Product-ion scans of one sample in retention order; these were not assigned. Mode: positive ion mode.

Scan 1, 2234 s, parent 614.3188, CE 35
(596.8894, 93)|(595.8011, 100)|(587.5440, 14)|
(567.7245, 46)|(524.2841, 17)|(517.1254, 22)|
(460.4334, 64)|(313.0269, 16)|(288.1609, 29)|
(268.0058, 17)

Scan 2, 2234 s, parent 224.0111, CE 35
(209.1366, 6)|(208.1607, 7)|(207.1114, 26)|
(203.2460, 3)|(200.9171, 7)|(182.9561, 100)|
(179.9593, 3)|(178.1113, 3)|(153.1301, 13)|
(152.1849, 5)

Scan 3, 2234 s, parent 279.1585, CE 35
(260.9803, 11)|(251.2715, 2)|(237.9849, 6)|
(234.9955, 2)|(223.0466, 2)|(204.9014, 100)|
(167.0696, 26)|(148.9583, 27)

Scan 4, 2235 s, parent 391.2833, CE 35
(374.9690, 16)|(374.1175, 43)|(350.8547, 29)|
(329.0469, 19)|(279.9280, 53)|(278.9871, 26)|
(167.8221, 31)|(166.9600, 26)|(150.0878, 83)|
(148.9607, 100)

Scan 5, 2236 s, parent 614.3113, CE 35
(596.9249, 92)|(595.8263, 100)|(594.1020, 17)|
(584.3315, 30)|(581.6319, 39)|(572.7025, 25)|
(570.6176, 19)|(567.6027, 63)|(559.8750, 19)|
(511.8840, 27)

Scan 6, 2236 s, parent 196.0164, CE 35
(176.8714, 4)|(163.1336, 4)|(154.8508, 75)|
(151.9634, 11)|(151.1112, 6)|(139.0760, 17)|
(137.9874, 100)|(136.9446, 3)|(110.0567, 3)|
(89.1059, 5)

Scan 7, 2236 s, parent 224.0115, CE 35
(207.8965, 5)|(207.1807, 32)|(205.1413, 4)|
(200.9453, 8)|(195.1583, 4)|(182.9442, 100)|
(164.9059, 7)|(163.1528, 4)|(153.1230, 9)|
(152.0939, 8)

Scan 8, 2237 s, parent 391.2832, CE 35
(383.6784, 8)|(375.2710, 19)|(373.9836, 12)|
(349.1339, 8)|(279.8958, 17)|(278.9882, 10)|
(261.9909, 8)|(166.9230, 19)|(150.0488, 23)|
(149.0400, 100)

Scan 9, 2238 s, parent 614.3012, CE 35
(604.7362, 100)|(602.9487, 57)|(595.9362, 63)|
(582.6701, 35)|(574.8151, 60)|(573.0347, 65)|
(568.4417, 46)|(551.7650, 79)|(532.3294, 31)|
(335.2532, 62)

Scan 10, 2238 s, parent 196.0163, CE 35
(177.0466, 3)|(172.9240, 3)|(162.9613, 2)|
(154.9611, 66)|(152.0801, 5)|(151.1868, 4)|
(139.0591, 10)|(138.0634, 100)|(132.9480, 3)|
(109.8417, 5)

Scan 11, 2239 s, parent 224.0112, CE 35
(208.1539, 6)|(207.1680, 8)|(206.1282, 6)|
(200.8634, 15)|(182.9360, 100)|(182.1842, 5)|
(164.9299, 3)|(154.0238, 3)|(153.0802, 4)|
(152.0872, 9)

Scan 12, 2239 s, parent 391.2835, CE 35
(375.0774, 8)|(373.9969, 10)|(350.9545, 17)|
(346.9379, 22)|(280.1458, 10)|(279.2570, 10)|
(168.0715, 16)|(166.9548, 23)|(149.9147, 54)|
(149.0364, 100)

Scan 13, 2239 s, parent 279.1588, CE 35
(261.1100, 11)|(251.2833, 4)|(246.9858, 3)|
(237.9374, 11)|(237.2983, 6)|(234.9718, 4)|
(233.2213, 3)|(204.7698, 100)|(167.0036, 26)|
(148.9804, 33)

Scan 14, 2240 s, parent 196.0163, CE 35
(183.9169, 5)|(178.1206, 6)|(176.9477, 4)|
(175.1407, 9)|(154.9660, 78)|(152.0244, 7)|
(151.1614, 5)|(139.0065, 11)|(138.0462, 100)|
(110.0750, 5)

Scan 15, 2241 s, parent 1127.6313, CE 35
(1111.1014, 31)|(1109.6422, 27)|(1091.7023, 100)

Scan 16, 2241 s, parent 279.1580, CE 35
(261.0904, 17)|(255.8533, 3)|(243.1041, 4)|
(238.0421, 23)|(236.7685, 6)|(222.8376, 4)|
(204.9910, 100)|(201.0942, 4)|(166.8962, 60)|
(148.9576, 58)

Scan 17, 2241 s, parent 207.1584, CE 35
(189.0940, 12)|(165.9203, 6)|(164.9868, 5)|
(163.1098, 4)|(161.1235, 4)|(151.1214, 100)|
(144.9886, 41)|(133.0850, 56)|(123.0482, 3)|
(89.0245, 24)

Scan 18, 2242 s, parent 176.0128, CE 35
(159.0245, 4)|(157.9937, 100)|(156.9118, 3)|
(152.9797, 10)|(135.1058, 48)|(132.9532, 5)|
(130.0887, 21)|(105.9454, 3)

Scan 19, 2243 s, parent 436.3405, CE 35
(419.2384, 2)|(418.3506, 8)|(417.6788, 3)|
(394.9685, 5)|(391.1704, 100)|(390.4550, 12)|
(331.3080, 3)|(278.9575, 3)|(149.0892, 7)

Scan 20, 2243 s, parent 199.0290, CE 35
(157.9132, 100)|(120.9515, 11)|(113.9869, 8)|
(111.0285, 11)|(107.0237, 15)|(97.0730, 19)|
(94.9870, 9)|(82.9542, 24)|(80.8965, 10)|
(69.0657, 8)

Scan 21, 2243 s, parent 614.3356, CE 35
(607.7988, 87)|(603.0944, 20)|(599.0278, 53)|
(596.7104, 45)|(586.6353, 32)|(585.8847, 28)|
(571.1889, 57)|(569.2358, 22)|(567.8260, 100)|
(233.9394, 31)

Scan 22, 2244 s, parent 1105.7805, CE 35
(1088.3273, 100)|(1078.9331, 12)|(1065.5710, 21)

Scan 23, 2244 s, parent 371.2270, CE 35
(355.0916, 15)|(352.8879, 37)|(329.9008, 43)|
(327.2538, 29)|(309.1753, 23)|(283.2315, 39)|
(265.0802, 25)|(221.1353, 38)|(177.0989, 82)|
(133.0252, 100)

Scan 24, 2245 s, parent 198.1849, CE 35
(156.9536, 95)|(128.0893, 34)|(121.0986, 42)|
(106.9453, 54)|(96.9859, 100)|(95.0168, 51)|
(93.0382, 35)|(82.9813, 85)|(81.0693, 45)|
(69.0409, 49)

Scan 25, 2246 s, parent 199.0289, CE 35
(157.9651, 100)|(127.9883, 9)|(121.0235, 11)|
(110.9654, 14)|(107.1059, 12)|(96.9954, 20)|
(95.0488, 9)|(83.0697, 20)|(81.0223, 11)|
(69.0363, 11)

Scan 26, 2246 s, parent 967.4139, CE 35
(949.6055, 44)|(948.9078, 25)|(932.5329, 100)|
(923.6320, 8)|(902.5363, 21)|(856.7031, 33)

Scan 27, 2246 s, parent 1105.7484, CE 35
(1088.8068, 100)

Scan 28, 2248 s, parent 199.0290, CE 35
(157.9060, 100)|(121.0668, 12)|(111.0572, 12)|
(106.9838, 10)|(96.9835, 17)|(95.0384, 11)|
(93.0814, 6)|(83.0576, 18)|(80.9342, 10)|
(69.0021, 8)

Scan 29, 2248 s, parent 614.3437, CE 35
(597.4260, 33)|(596.0612, 100)|(592.8716, 55)|
(582.6074, 29)|(567.7889, 34)|(547.5563, 100)|
(546.2791, 28)|(543.9315, 31)|(448.9604, 85)|
(323.0109, 26)

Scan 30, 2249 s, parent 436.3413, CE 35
(417.6533, 3)|(395.0834, 14)|(391.0045, 100)|
(390.3453, 6)|(331.1052, 2)|(149.0087, 2)

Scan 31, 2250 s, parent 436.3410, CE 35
(418.9686, 7)|(417.9043, 4)|(396.0451, 2)|
(394.9286, 5)|(390.9458, 100)|(383.4482, 2)|
(330.9249, 3)|(148.9760, 4)

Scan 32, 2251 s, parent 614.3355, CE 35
(600.3024, 92)|(598.5920, 98)|(596.6749, 43)|
(596.0103, 62)|(591.4310, 100)|(578.1872, 68)|
(573.8305, 70)|(568.1310, 70)|(534.2006, 44)|
(460.1175, 40)

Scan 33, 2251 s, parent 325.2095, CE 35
(306.9612, 3)|(269.1699, 100)|(268.1384, 69)|
(213.0629, 2)|(212.1611, 3)

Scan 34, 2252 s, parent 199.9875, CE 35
(158.8926, 100)

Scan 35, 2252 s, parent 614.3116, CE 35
(598.9300, 7)|(595.7883, 28)|(592.9634, 100)|
(585.6890, 18)|(573.0107, 35)|(570.4417, 87)|
(528.0519, 49)|(504.7795, 21)|(478.3265, 11)|
(359.9691, 77)

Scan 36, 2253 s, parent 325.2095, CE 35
(307.0086, 5)|(269.1855, 100)|(268.1646, 49)|
(213.0960, 3)|(212.1135, 3)

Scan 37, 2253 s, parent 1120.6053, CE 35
(1102.3314, 14)|(1077.9108, 28)|(990.1465, 100)|
(878.2388, 18)|(777.8941, 31)

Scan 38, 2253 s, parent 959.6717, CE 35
(951.5290, 43)|(942.0502, 86)|(931.6447, 63)|
(914.8020, 15)|(897.7946, 18)|(852.8185, 100)

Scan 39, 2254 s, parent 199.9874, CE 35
(158.8455, 100)

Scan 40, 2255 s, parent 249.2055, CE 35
(231.0172, 10)|(207.7723, 3)|(203.0705, 4)|
(193.1559, 3)|(174.9610, 9)|(172.9932, 100)|
(117.1271, 9)|(100.9706, 7)

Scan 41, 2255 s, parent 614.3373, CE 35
(597.3572, 74)|(596.6359, 100)|(595.9001, 34)|
(595.1806, 62)|(589.0266, 20)|(571.6621, 32)|
(570.3540, 29)|(568.3622, 22)|(550.9178, 42)|
(521.2535, 45)

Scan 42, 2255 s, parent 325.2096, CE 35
(307.0672, 3)|(269.2154, 100)|(268.1399, 40)

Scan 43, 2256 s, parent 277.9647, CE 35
(260.1074, 20)|(259.0386, 28)|(250.1255, 8)|
(242.7922, 4)|(236.9882, 73)|(236.1834, 40)|
(235.1061, 100)|(231.0853, 7)|(221.2209, 4)|
(215.1640, 7)

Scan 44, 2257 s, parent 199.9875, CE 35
(158.9600, 100)

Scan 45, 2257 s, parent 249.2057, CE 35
(231.1075, 12)|(208.1013, 5)|(203.1045, 3)|
(193.1394, 5)|(174.9872, 9)|(173.0015, 100)|
(116.9928, 11)|(114.9860, 36)|(101.0426, 4)

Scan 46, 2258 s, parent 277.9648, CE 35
(260.0501, 55)|(259.0820, 23)|(247.8716, 4)|
(237.0627, 100)|(233.8895, 5)|(229.1351, 6)|
(217.9593, 5)|(215.0732, 7)|(209.1066, 4)|
(117.0201, 6)

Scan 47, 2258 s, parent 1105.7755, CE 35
(1085.7202, 97)|(1051.5778, 22)|(943.7540, 100)

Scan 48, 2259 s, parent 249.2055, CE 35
(231.1662, 6)|(208.9213, 3)|(207.9584, 5)|
(203.1209, 4)|(193.0453, 3)|(175.0135, 7)|
(172.9117, 100)|(116.9722, 15)|(114.9508, 32)|
(101.0882, 4)

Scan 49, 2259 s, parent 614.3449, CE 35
(597.3482, 37)|(596.1907, 38)|(595.3663, 100)|
(586.6842, 35)|(575.7231, 71)|(567.8698, 54)|
(552.6236, 25)|(512.2486, 33)|(503.0690, 23)|
(459.2444, 45)

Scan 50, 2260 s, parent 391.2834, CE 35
(375.1589, 8)|(366.0150, 10)|(328.8678, 13)|
(279.6922, 41)|(262.8554, 6)|(259.8254, 7)|
(167.9463, 10)|(166.9674, 19)|(150.0410, 41)|
(148.9476, 100)

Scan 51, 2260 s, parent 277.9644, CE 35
(259.9945, 21)|(259.1719, 5)|(254.2568, 5)|
(250.0046, 9)|(248.8602, 4)|(236.7992, 100)|
(235.1605, 86)|(232.9660, 5)|(231.2911, 3)|
(177.1555, 4)

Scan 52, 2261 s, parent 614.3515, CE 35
(597.3071, 20)|(595.7455, 100)|(575.9594, 19)|
(574.5884, 15)|(572.0444, 12)|(529.0040, 27)|
(517.5833, 12)|(486.7677, 22)|(326.7246, 8)|
(324.2437, 11)

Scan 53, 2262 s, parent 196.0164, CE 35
(184.1378, 4)|(177.8405, 6)|(168.0679, 3)|
(154.9458, 71)|(151.9760, 3)|(151.1397, 7)|
(138.9864, 8)|(138.0326, 100)|(110.0152, 3)|
(107.0858, 3)

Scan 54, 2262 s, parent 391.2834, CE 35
(375.0026, 15)|(373.9668, 11)|(364.1657, 6)|
(348.8332, 7)|(311.1619, 7)|(280.0058, 38)|
(279.0586, 9)|(167.1060, 12)|(150.0760, 46)|
(148.9580, 100)

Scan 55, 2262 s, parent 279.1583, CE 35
(261.0238, 11)|(259.0409, 3)|(243.2157, 4)|
(237.9760, 14)|(236.9713, 3)|(233.1643, 3)|
(221.2831, 4)|(204.8431, 100)|(167.0406, 32)|
(148.9762, 24)

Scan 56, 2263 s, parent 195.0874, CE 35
(177.1240, 8)|(167.0723, 3)|(163.0540, 3)|
(153.8651, 4)|(151.0633, 7)|(138.0436, 100)|
(133.1000, 8)|(109.9854, 3)|(89.0117, 7)

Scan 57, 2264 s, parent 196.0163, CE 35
(184.0971, 3)|(177.0324, 7)|(154.8614, 77)|
(151.9579, 8)|(150.9563, 5)|(139.0608, 21)|
(137.9844, 100)|(132.9920, 5)|(110.0822, 3)|
(89.0765, 3)

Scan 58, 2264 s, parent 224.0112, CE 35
(207.2329, 26)|(206.1802, 9)|(205.0805, 9)|
(200.8363, 7)|(196.0245, 3)|(182.9831, 100)|
(164.9697, 4)|(153.0795, 6)|(152.1046, 6)|
(109.1233, 4)

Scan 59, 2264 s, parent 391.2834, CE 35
(383.1943, 16)|(368.7904, 5)|(347.2743, 15)|
(333.2252, 6)|(280.0863, 29)|(278.9774, 10)|
(178.0992, 4)|(167.0682, 23)|(150.0634, 60)|
(148.9887, 100)

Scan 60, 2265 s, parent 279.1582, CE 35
(261.0630, 8)|(255.9741, 4)|(251.1373, 2)|
(238.2447, 3)|(219.1089, 4)|(204.9891, 100)|
(201.1613, 4)|(166.9677, 21)|(148.9171, 34)

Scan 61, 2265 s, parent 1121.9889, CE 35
(991.0587, 18)|(990.0984, 100)|(970.1881, 4)|
(890.3262, 25)|(879.1670, 5)|(878.1575, 22)|
(870.2268, 5)|(790.3032, 8)|(778.0939, 14)|
(665.9531, 3)

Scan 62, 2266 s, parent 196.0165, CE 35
(179.1397, 2)|(178.0923, 8)|(172.8214, 6)|
(161.0847, 2)|(154.9277, 99)|(152.0159, 6)|
(139.0661, 22)|(138.0621, 100)|(133.0971, 6)|
(89.0218, 2)

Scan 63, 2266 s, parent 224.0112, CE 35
(208.0090, 4)|(207.0729, 19)|(206.0417, 2)|
(205.2005, 8)|(196.2313, 2)|(195.0572, 4)|
(182.9412, 100)|(179.8237, 4)|(153.0121, 8)|
(151.9531, 6)

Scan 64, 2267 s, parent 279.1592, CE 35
(267.2758, 5)|(261.0182, 14)|(255.7375, 5)|
(237.9177, 9)|(237.2561, 5)|(236.2989, 5)|
(204.7813, 100)|(201.1078, 7)|(167.0407, 33)|
(148.9052, 42)

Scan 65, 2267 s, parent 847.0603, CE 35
(829.2186, 100)|(823.3718, 86)|(822.7261, 70)|
(803.9418, 66)|(802.8913, 49)|(800.8770, 7)|
(788.8589, 40)|(722.8641, 41)|(717.1131, 27)

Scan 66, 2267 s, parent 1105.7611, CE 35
(1087.5463, 38)|(1061.7170, 18)|(1060.1099, 37)|
(1049.5084, 19)|(1044.2062, 100)

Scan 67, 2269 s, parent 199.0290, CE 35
(157.9686, 100)|(121.0214, 10)|(111.0649, 11)|
(107.0128, 12)|(97.0771, 17)|(95.0513, 11)|
(93.0456, 7)|(83.0340, 18)|(80.9524, 11)|
(68.9671, 9)

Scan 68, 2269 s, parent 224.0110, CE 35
(208.1031, 6)|(207.1586, 21)|(200.9084, 6)|
(196.1966, 5)|(182.8947, 100)|(177.9595, 4)|
(165.0299, 3)|(153.0551, 15)|(151.9648, 6)

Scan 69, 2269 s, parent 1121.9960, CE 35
(991.3104, 15)|(990.2860, 100)|(891.0366, 15)|
(890.3630, 38)|(879.0494, 12)|(878.1398, 50)|
(858.3545, 5)|(790.0686, 10)|(778.2241, 23)|
(766.9364, 11)

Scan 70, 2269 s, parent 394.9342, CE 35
(377.2820, 84)|(359.1438, 86)|(352.8076, 49)|
(349.3702, 84)|(339.4055, 41)|(318.7518, 42)|
(297.6949, 35)|(294.9566, 45)|(293.0784, 77)|
(148.9903, 100)

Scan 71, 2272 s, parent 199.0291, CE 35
(157.9671, 100)|(120.9671, 10)|(111.0439, 11)|
(107.0437, 11)|(100.0520, 9)|(97.0318, 18)|
(95.0688, 8)|(83.0686, 17)|(81.0615, 9)|
(68.9610, 10)

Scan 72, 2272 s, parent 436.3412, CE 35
(417.4132, 2)|(413.7033, 4)|(391.1661, 100)|
(390.4644, 18)

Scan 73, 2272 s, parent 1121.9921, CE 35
(990.2129, 100)|(970.0857, 6)|(890.2289, 56)|
(879.0308, 6)|(878.1471, 40)|(790.0677, 10)|
(778.1474, 8)|(766.1822, 6)|(666.0996, 10)|
(554.1333, 7)

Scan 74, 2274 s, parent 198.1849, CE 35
(180.1064, 35)|(157.0249, 75)|(121.0918, 50)|
(111.1184, 38)|(107.0594, 58)|(97.0266, 100)|
(95.0117, 59)|(93.0348, 39)|(83.0379, 94)|
(81.0557, 55)

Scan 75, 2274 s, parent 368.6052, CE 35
(359.3614, 15)|(352.9063, 6)|(351.1848, 27)|
(350.2407, 28)|(340.1711, 7)|(332.2191, 5)|
(328.1447, 25)|(327.1448, 100)|(289.2097, 7)|
(261.9342, 6)

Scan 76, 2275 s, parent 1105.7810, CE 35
(1088.0752, 100)|(1078.6638, 7)|(1062.9768, 27)|
(1059.0089, 17)

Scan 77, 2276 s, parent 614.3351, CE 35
(595.7288, 100)|(592.9993, 29)|(587.7645, 66)|
(578.1239, 64)|(573.2063, 28)|(570.6607, 29)|
(553.2309, 23)|(539.6353, 44)|(237.8325, 39)|
(228.9962, 20)

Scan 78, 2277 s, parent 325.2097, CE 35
(307.0810, 2)|(283.8423, 2)|(269.1486, 100)|
(268.1822, 41)|(213.1193, 3)

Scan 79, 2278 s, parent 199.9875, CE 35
(158.9922, 100)

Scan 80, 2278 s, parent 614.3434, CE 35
(596.2780, 100)|(594.7267, 21)|(591.6947, 35)|
(588.0689, 36)|(572.5927, 62)|(570.8105, 16)|
(567.9211, 12)|(561.7023, 22)|(336.8306, 22)|
(320.7255, 11)

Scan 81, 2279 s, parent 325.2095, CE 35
(307.0458, 4)|(269.2450, 100)|(268.1832, 60)|
(213.0515, 2)|(212.0718, 3)

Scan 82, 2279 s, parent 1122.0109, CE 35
(990.9985, 7)|(990.0745, 100)|(891.2699, 8)|
(890.1322, 58)|(879.1594, 12)|(878.0156, 33)|
(790.2379, 9)|(778.1437, 21)|(766.9167, 6)|
(442.8930, 4)

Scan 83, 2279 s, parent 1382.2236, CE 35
(1354.5247, 100)

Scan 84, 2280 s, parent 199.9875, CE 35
(158.9320, 100)

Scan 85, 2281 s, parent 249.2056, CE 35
(231.0766, 8)|(220.9108, 4)|(208.0543, 6)|
(203.0830, 3)|(193.0290, 3)|(175.0822, 12)|
(173.0345, 100)|(117.0181, 14)|(114.9110, 22)|
(100.9711, 5)

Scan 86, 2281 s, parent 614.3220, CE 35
(596.3441, 100)|(595.6591, 73)|(589.8264, 28)|
(587.4854, 39)|(585.4109, 33)|(578.1266, 34)|
(554.1096, 22)|(551.0611, 19)|(524.9153, 26)|
(515.9691, 31)

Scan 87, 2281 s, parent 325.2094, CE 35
(307.1500, 3)|(269.2037, 100)|(268.1670, 51)|
(212.9986, 3)

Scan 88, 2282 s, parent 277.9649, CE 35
(260.1805, 14)|(259.2909, 10)|(254.8995, 4)|
(237.0336, 54)|(235.1784, 100)|(232.9332, 3)|
(230.9669, 5)|(220.9113, 5)|(177.1735, 5)|
(161.1237, 4)

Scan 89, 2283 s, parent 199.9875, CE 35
(158.8556, 100)

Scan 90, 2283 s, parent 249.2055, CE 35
(231.1135, 8)|(208.1801, 3)|(202.9869, 4)|
(175.0589, 9)|(173.9311, 2)|(172.9494, 100)|
(158.8840, 2)|(116.9381, 12)|(115.0151, 30)|
(100.8872, 5)

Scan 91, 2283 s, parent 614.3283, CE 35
(596.3507, 100)|(594.9265, 34)|(578.8143, 31)|
(572.1723, 18)|(568.8090, 25)|(566.6906, 36)|
(564.9546, 30)|(557.0456, 19)|(542.0345, 18)|
(421.0596, 27)

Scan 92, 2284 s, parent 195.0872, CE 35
(177.1220, 14)|(166.9631, 2)|(163.0751, 4)|
(153.9895, 5)|(151.0780, 8)|(137.9833, 100)|
(133.0475, 5)|(110.0716, 3)|(89.0970, 3)

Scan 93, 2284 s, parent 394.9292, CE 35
(377.1679, 100)|(376.1190, 27)|(374.4161, 36)|
(354.0977, 55)|(349.2002, 26)|(339.1594, 70)|
(269.1711, 28)|(264.7992, 29)|(249.0672, 41)|
(146.9935, 24)

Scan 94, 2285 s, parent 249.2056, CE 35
(230.8120, 12)|(221.0878, 5)|(207.9540, 5)|
(193.1996, 4)|(175.0593, 7)|(173.1296, 100)|
(158.9893, 3)|(116.9739, 21)|(115.0343, 28)|
(100.9529, 8)

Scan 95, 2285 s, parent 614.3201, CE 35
(605.2029, 52)|(597.4318, 52)|(596.8134, 42)|
(595.9960, 100)|(591.4111, 26)|(586.0562, 19)|
(552.3063, 18)|(549.5186, 23)|(525.4662, 26)|
(500.3947, 17)

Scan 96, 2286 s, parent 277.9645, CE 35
(261.0075, 6)|(259.8527, 15)|(258.9265, 12)|
(254.2821, 6)|(236.9457, 71)|(236.2200, 13)|
(235.2063, 100)|(232.0404, 9)|(231.2488, 3)|
(180.1491, 3)

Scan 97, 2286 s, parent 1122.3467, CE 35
(1071.7345, 9)|(991.1970, 26)|(990.1526, 100)|
(891.4246, 5)|(890.3191, 22)|(879.2106, 10)|
(878.0898, 14)|(856.5072, 4)|(778.1372, 15)|
(767.1137, 5)

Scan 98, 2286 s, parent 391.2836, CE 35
(374.7900, 12)|(373.9866, 13)|(350.9291, 15)|
(348.1029, 9)|(280.1530, 29)|(279.2922, 14)|
(168.0028, 32)|(167.0175, 39)|(150.0634, 49)|
(148.9826, 100)

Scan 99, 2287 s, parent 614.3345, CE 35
(595.7760, 100)|(590.5955, 21)|(584.0602, 32)|
(572.9462, 14)|(569.8386, 19)|(567.9241, 29)|
(503.4053, 19)|(472.3558, 18)|(465.9113, 18)|
(357.4104, 16)

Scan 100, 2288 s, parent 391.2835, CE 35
(373.7691, 20)|(350.7297, 9)|(347.0547, 10)|
(280.1682, 19)|(278.9850, 17)|(261.2952, 14)|
(235.1921, 6)|(167.0117, 6)|(150.0933, 46)|
(148.9401, 100)

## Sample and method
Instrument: LTQ-FT (Thermo Fisher Scientific)
Sample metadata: blank injection
Project: LC-MS analysis of parsley
Accession: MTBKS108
